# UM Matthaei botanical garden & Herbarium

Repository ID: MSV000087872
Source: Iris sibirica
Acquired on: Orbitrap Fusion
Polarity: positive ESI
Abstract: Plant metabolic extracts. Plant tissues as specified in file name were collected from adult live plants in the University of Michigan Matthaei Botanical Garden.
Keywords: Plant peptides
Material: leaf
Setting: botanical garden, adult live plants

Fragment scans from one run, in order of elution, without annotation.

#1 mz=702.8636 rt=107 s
226.951	999
362.926	205
158.964	146
90.977	65
294.939	56
430.913	52
242.925	24
362.880	10

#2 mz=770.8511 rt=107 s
226.951	999
362.925	287
158.964	134
430.913	109
242.925	74
90.978	66
294.938	57
106.951	19
631.555	19
477.150	19
365.336	18
298.109	17

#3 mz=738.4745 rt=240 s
331.259	999
576.421	726
738.473	264
313.248	241
493.312	109
558.409	103
329.243	89
347.253	83
84.081	71
311.233	44
540.400	25
271.961	20
101.057	14
57.981	14
84.086	12
53.987	10

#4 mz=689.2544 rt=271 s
207.065	999
303.134	183
321.144	178
175.039	134
285.123	110
351.107	40
369.117	32
275.139	21
267.113	15
147.044	12
257.127	11
109.029	11

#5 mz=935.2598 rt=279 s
327.086	999
351.085	314
297.075	139
429.118	127
411.107	112
393.096	78
381.096	66
229.086	40
309.076	34
281.081	30
243.050	23
363.087	23
207.066	22
127.039	20
447.127	20
323.089	19
375.084	18
285.074	13
109.028	13
94.066	12
249.210	12

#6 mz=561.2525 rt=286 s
561.250	999
399.198	397
207.065	143
399.274	63
267.137	51
334.874	49

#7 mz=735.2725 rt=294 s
207.065	999
350.134	623
718.244	157
307.129	130
512.187	117
175.039	81
351.108	74
369.118	64
216.076	31
469.182	22
191.081	20
147.044	15
556.190	14
334.969	11
335.003	10

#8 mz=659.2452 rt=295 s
207.065	999
291.133	243
175.039	162
351.105	24
147.044	21
273.122	16
369.117	16
453.184	14
119.049	11

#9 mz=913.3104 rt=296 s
913.307	999
751.257	192
207.065	100
746.283	89
670.373	87
803.792	67
803.965	66
82.918	59
306.315	59
336.959	58
137.865	53
73.960	47

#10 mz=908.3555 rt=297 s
207.065	999
383.149	283
369.118	122
177.054	105
331.154	80
175.039	63
747.697	44
137.059	41
238.736	41
215.771	41
365.139	39
362.858	38
130.136	36
80.021	35

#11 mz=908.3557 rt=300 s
207.065	999
383.148	391
331.153	162
177.091	94
175.039	71
313.145	58
163.075	51
287.126	46
365.139	42
343.155	42
369.117	34
151.075	33
221.116	29
670.365	27
137.060	27
519.200	26
339.121	25
537.210	24
177.055	22
351.109	20
549.214	19
334.908	19

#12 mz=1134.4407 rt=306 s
207.065	999
371.149	694
339.122	179
359.148	117
369.116	95
175.039	91
413.159	63
423.141	59
351.107	57
395.148	51
167.070	49
397.127	47
577.206	40
193.086	34
327.122	33
353.139	33
341.137	33
361.164	31
585.196	27
373.163	24
119.049	20
521.218	19

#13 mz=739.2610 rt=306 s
371.148	999
339.122	393
207.065	133
397.128	75
423.144	71
193.086	69
353.138	51
395.149	46
577.208	42
161.060	42
365.100	33
181.049	26
167.070	21
175.039	19
321.112	18
535.198	17
311.126	14
585.196	14
340.130	13
567.190	12
479.170	12
559.198	12

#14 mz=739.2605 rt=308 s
371.149	999
339.123	372
207.065	243
397.128	98
423.144	80
474.662	61
365.101	50
193.086	42
287.140	40
127.039	39
679.790	39
229.089	39
177.056	35

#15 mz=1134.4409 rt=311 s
207.065	999
371.149	570
359.147	231
175.039	112
339.122	103
361.164	98
413.162	74
801.826	69
327.123	64
369.113	55
373.161	55
405.391	50
489.258	48
350.708	44
273.871	44

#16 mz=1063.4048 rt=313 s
373.139	999
207.065	459
645.255	344
677.285	337
341.113	257
627.243	85
175.039	78
601.263	64
659.272	54
844.998	45
297.123	44
903.495	43
359.123	43
147.045	40
321.391	35
185.946	33
196.773	29

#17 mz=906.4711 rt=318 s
207.065	999
369.117	214
323.257	120
123.117	90
305.248	83
167.106	47
351.107	40
175.039	35
121.101	30
287.237	26
165.127	24
225.076	20
81.070	18
529.320	17
269.226	17
93.070	16
213.162	13
888.759	12
90.020	12
109.102	12
721.291	12
141.128	11

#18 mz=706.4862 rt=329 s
544.431	999
331.259	538
313.248	248
706.484	197
526.419	105
207.065	37
201.202	36
84.081	34
336.090	34
175.075	32
503.844	32
102.878	28

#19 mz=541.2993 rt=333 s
541.298	999
343.172	185
361.234	120
379.245	41
335.011	27
335.049	22
523.285	13
516.525	11
185.032	10
264.761	10
261.300	9
403.885	9
71.072	9
50.906	8

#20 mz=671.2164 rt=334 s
671.214	999
409.108	215
597.139	136
653.209	109
335.002	102
207.064	89
335.038	89
551.570	65
611.196	57
481.132	55
378.144	51
344.719	48
108.012	46
132.036	43
113.942	43
201.901	41

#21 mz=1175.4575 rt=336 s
492.212	999
480.213	406
613.266	286
460.186	274
327.134	259
369.146	221
645.290	221
448.187	177
371.159	151
207.064	144
432.191	143
627.282	72
359.159	70
166.086	64
309.123	63
595.254	49
339.133	48
474.201	40
337.118	39
351.107	35
341.148	30
624.260	29

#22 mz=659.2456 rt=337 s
207.065	999
291.133	241
175.039	153
369.116	18
351.107	16
147.044	14
273.122	13

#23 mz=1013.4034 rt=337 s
492.213	999
460.186	404
327.133	382
480.212	368
369.146	320
448.186	295
613.263	262
207.065	221
432.193	188
371.159	177
309.123	132
645.288	121
359.158	72
166.086	71
430.174	60
175.039	57
404.194	55
550.669	46
325.117	43
147.901	43
622.075	40
138.091	37

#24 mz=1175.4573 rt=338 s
492.212	999
613.264	420
460.185	413
327.133	362
480.211	320
448.186	240
645.286	197
432.192	186
207.064	179
369.147	176
371.159	140
309.123	87
166.086	66
595.253	62
359.163	62
860.323	45
337.117	42
739.423	38
474.204	37
627.272	36
363.809	36
416.196	36

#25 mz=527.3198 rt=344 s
527.322	999
365.230	329
347.255	115
205.072	27
365.268	24
126.983	22
285.073	20

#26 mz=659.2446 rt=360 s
207.065	999
291.133	269
175.039	159
147.044	19
273.122	18
369.117	16
351.106	16

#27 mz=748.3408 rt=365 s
725.325	999
286.975	322
335.031	264
304.985	190
748.337	124
670.386	89
82.910	85
213.116	81
644.658	80
173.807	80
95.893	67
65.983	64
99.030	63
63.929	57

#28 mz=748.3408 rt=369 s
725.323	999
286.975	274
304.983	234
748.336	102
663.377	82
743.328	81
388.946	71
479.054	64
357.145	61
240.940	57
204.887	57

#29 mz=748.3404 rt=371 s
725.323	999
335.043	248
286.973	194
304.985	151
748.336	126
707.315	125
335.005	114
746.188	106
362.371	80
327.756	74
560.962	74
558.220	72
470.168	69
332.342	68
224.826	68
68.046	58

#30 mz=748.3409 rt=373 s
725.323	999
286.974	261
335.054	194
304.984	193
335.012	99
707.315	90
746.292	70
743.336	66
748.340	66
265.023	57
89.050	47

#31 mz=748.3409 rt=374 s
725.324	999
304.984	324
286.974	251
335.016	170
335.059	160
725.202	107
746.201	90
268.964	80
82.913	79
743.334	79
205.195	76
748.339	74
445.679	70
503.127	69
309.367	65
141.978	62
138.848	59
135.880	54

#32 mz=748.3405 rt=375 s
725.323	999
304.985	251
286.974	230
335.059	193
335.016	164
748.340	143
707.312	91
268.963	67
491.762	59
156.861	57
101.956	55

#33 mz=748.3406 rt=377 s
725.324	999
304.984	299
286.974	271
335.059	220
707.322	160
335.018	126
670.442	110
746.254	72
261.032	65
258.861	60
108.127	60
66.907	51

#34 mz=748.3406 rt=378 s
725.324	999
286.973	303
304.983	218
335.033	194
707.310	139
335.085	103
746.325	99
309.989	81
82.921	80
137.099	60
54.929	52

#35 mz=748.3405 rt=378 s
725.323	999
286.972	275
304.985	215
707.314	164
268.962	93
645.368	80
250.954	76
748.344	76
396.768	67
449.004	65
433.047	62
398.441	62
92.938	60
212.874	60
167.820	54
74.030	49

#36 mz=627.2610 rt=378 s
627.260	999
583.269	256
609.254	204
491.137	199
565.260	102
185.041	69
521.271	50
429.134	40
472.725	37
389.104	30
278.783	30
365.337	29
141.817	29
119.932	27
113.979	23
60.020	22
51.930	22

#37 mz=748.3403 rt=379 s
725.323	999
286.974	339
304.985	292
707.316	123
663.372	99
180.971	72
283.775	71
526.364	64
529.782	64
564.403	63
258.257	62
190.954	58
66.086	48

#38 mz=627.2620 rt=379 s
627.261	999
583.272	323
609.249	185
565.260	121
185.042	79
389.105	71
521.274	38
491.138	29
541.266	27
433.094	24
371.092	24
622.829	19
327.102	19
167.030	18
191.003	17
446.014	17
94.945	15

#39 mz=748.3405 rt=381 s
725.323	999
286.973	310
304.984	282
748.338	154
707.315	112
268.963	89
170.996	76
605.063	71
174.032	62
124.078	51
52.966	42

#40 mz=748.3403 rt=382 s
725.323	999
286.974	317
304.984	198
748.338	154
707.313	147
497.354	97
661.132	91
83.871	80
215.948	65
65.946	65
93.032	60
64.958	54

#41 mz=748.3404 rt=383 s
725.321	999
286.975	335
304.984	266
268.963	129
748.337	123
467.327	73
281.720	73
63.003	51

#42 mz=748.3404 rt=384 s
725.323	999
286.974	311
304.984	231
707.319	152
268.965	124
748.335	103
673.909	63
420.847	61
515.680	55
132.109	55
205.945	52

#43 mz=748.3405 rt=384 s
725.323	999
304.985	305
286.973	301
707.312	151
743.329	120
444.942	80
273.924	72
504.725	72
217.176	71
211.015	63

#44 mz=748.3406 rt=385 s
725.323	999
286.974	255
304.984	187
707.313	143
748.334	137
355.924	78
325.960	67
64.960	60
265.226	56

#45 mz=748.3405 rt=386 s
725.324	999
286.974	262
304.985	239
707.318	144
748.339	112
268.962	76
449.035	67
205.195	59
164.813	51

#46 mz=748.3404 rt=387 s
725.323	999
286.974	385
304.985	342
707.317	154
743.335	98
268.966	79
555.221	69
673.972	66
236.268	62
446.097	61
348.161	55
148.168	52

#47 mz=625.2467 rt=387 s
625.244	999
581.254	323
343.081	146
367.082	89
519.255	81
470.801	59
539.243	52

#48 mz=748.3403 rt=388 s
725.322	999
304.984	283
286.975	252
707.317	185
748.340	90
701.300	75
170.995	66
109.102	58

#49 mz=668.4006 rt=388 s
317.247	999
177.091	590
453.297	305
425.303	135
317.282	115
271.242	114
83.086	99
299.236	89
269.153	80
550.974	71
182.777	68
191.107	68
414.194	57
136.831	56
104.002	49

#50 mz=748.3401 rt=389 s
725.323	999
286.975	238
304.984	207
748.336	88
743.327	85
707.307	84
496.012	84
105.045	60
62.913	59
58.983	53

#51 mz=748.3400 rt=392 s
725.321	999
286.974	233
304.984	198
748.351	109
268.966	78
418.823	69
386.331	69
478.470	64
486.071	63
645.376	63
164.976	62
119.903	54

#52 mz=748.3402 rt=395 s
725.324	999
286.973	250
304.985	183
748.339	98
707.313	97
743.333	73
645.359	65
166.986	62
268.964	58
297.131	54

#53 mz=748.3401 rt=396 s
725.321	999
286.974	359
304.985	248
748.337	116
707.318	85
619.186	79
231.039	70
491.185	69
277.695	63
68.967	63
141.976	58
151.911	55

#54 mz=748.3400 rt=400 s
725.323	999
304.985	257
286.974	251
268.965	112
707.317	100
540.711	86
514.405	71
568.970	69
127.067	62
76.897	50

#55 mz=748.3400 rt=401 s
725.323	999
304.985	319
286.974	307
748.335	167
707.312	128
268.964	79
583.028	75
156.074	69
313.189	69

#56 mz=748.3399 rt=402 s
725.323	999
286.973	320
304.985	258
707.315	183
268.963	113
748.340	100
743.324	82
645.359	76
170.996	69
400.380	63
78.086	57
67.047	53

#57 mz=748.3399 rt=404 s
725.323	999
304.985	240
707.309	166
286.975	162
748.345	152
743.340	90
390.784	66
433.858	66
157.912	64
399.145	62
101.959	59

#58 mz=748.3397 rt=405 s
725.324	999
286.974	247
304.985	223
707.315	116
748.339	95
201.822	67
633.337	67
743.338	66
396.811	63
303.676	63
112.123	59
354.756	57
73.036	52
76.977	51

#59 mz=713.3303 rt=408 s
713.329	999
335.049	155
335.086	107
607.115	68
680.985	63
150.816	62
335.005	58
144.841	58
121.133	57
119.122	54
193.816	53
139.153	51
132.944	49

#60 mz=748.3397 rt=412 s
725.322	999
304.985	216
707.313	177
286.972	147
268.963	125
748.347	108
659.051	72
466.563	72
247.898	69

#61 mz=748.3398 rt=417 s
725.322	999
286.974	267
304.985	197
748.337	119
707.320	111
743.339	81
633.900	80
446.066	74
414.995	71
77.111	69
218.247	68

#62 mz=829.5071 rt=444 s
783.465	999
829.505	516
519.292	403
703.401	386
743.432	385
811.494	235
741.449	132
701.423	130
505.240	117
551.279	113
273.185	92
533.272	81
661.389	78
585.448	70
313.272	64
591.315	62
742.461	60
755.470	54
633.357	53
335.259	52
465.209	51
95.086	49

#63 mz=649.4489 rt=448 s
223.130	999
177.088	966
253.140	669
207.099	563
193.119	382
269.172	95
299.182	88
131.107	59
369.224	48
283.151	45
59.050	40
251.124	21
339.215	21
297.166	20
179.104	18
508.471	12
499.324	12
267.156	11
293.175	10
95.086	10
351.217	10
